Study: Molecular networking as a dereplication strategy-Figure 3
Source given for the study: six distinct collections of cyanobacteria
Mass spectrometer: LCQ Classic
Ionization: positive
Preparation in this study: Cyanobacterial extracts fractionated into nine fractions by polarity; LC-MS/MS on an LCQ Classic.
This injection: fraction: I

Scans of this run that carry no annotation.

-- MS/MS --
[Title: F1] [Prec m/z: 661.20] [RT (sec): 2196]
m/z	I(rel)
449.05	0.014
492.08	0.014
507.19	0.021
533.10	0.013
574.08	0.024
579.21	0.042
580.17	0.143
581.27	0.081
582.31	0.015
587.12	0.013
632.07	0.016
633.15	0.119
634.12	0.038
661.13	1.000

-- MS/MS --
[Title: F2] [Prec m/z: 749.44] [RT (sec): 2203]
m/z	I(rel)
466.94	0.005
495.19	0.103
496.25	0.007
532.80	0.007
749.35	1.000

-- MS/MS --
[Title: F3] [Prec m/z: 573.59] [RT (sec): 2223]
m/z	I(rel)
536.69	0.059
541.09	1.000
542.11	0.362
555.35	0.047
573.26	0.366

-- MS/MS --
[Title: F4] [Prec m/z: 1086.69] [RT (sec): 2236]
m/z	I(rel)
473.31	0.122
492.78	0.110
538.86	0.314
637.17	0.110
681.14	0.202
709.11	0.554
736.26	0.357
737.08	0.352
737.97	0.106
760.65	0.201
883.99	0.096
1053.56	0.110
1068.35	0.114
1086.35	1.000

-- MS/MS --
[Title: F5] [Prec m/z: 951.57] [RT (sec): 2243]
m/z	I(rel)
637.23	0.365
640.19	0.218
641.33	0.197
649.68	0.175
652.29	0.319
654.95	0.318
670.89	0.273
672.03	0.597
673.12	0.795
917.96	0.283
919.35	0.406
932.00	0.220
934.29	0.299
951.26	1.000

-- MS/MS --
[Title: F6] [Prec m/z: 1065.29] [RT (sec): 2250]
m/z	I(rel)
427.85	0.068
467.23	0.044
468.36	0.082
487.02	0.038
513.03	0.212
572.88	0.040
594.79	0.033
612.91	0.789
633.08	0.114
671.39	0.025
673.10	0.134
696.95	0.029
718.13	0.510
1065.28	1.000

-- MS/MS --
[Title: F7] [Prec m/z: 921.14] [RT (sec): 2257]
m/z	I(rel)
517.12	0.090
539.78	0.091
567.98	0.078
624.90	0.196
641.20	0.154
642.19	0.307
643.08	1.000
643.95	0.075
849.10	0.116
875.39	0.145
888.22	0.111
902.31	0.172
903.31	0.406
921.25	0.209

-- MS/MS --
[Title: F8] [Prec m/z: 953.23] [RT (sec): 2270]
m/z	I(rel)
602.38	0.036
615.07	0.037
616.02	0.063
641.83	0.036
643.00	1.000
673.17	0.044
674.07	0.095
674.97	0.792
893.08	0.136
894.11	0.057
920.26	0.039
934.26	0.046
935.37	0.041
953.18	0.110

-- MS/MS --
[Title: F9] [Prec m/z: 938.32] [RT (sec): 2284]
m/z	I(rel)
387.00	0.128
527.02	0.139
555.20	0.144
566.06	0.156
601.11	0.679
620.06	0.118
627.90	0.577
659.04	1.000
660.02	0.762
879.16	0.659
905.21	0.138
919.26	0.203
920.20	0.208
938.44	0.174

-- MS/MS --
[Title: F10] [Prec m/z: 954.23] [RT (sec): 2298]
m/z	I(rel)
583.90	0.031
616.04	0.035
643.06	1.000
644.06	0.423
674.07	0.057
674.92	0.845
675.98	0.212
894.20	0.037

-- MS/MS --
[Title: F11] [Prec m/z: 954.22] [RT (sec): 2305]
m/z	I(rel)
643.02	1.000
644.06	0.415
674.96	0.903
675.99	0.324
894.33	0.053
895.15	0.063
921.23	0.103
954.19	0.034

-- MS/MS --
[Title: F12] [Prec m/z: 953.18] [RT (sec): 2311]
m/z	I(rel)
346.96	0.105
520.48	0.144
615.18	0.365
625.14	0.134
643.12	1.000
674.91	0.826
682.36	0.143
699.01	0.124
783.22	0.102
893.20	0.117
909.33	0.108
921.38	0.283
923.59	0.160
925.38	0.136
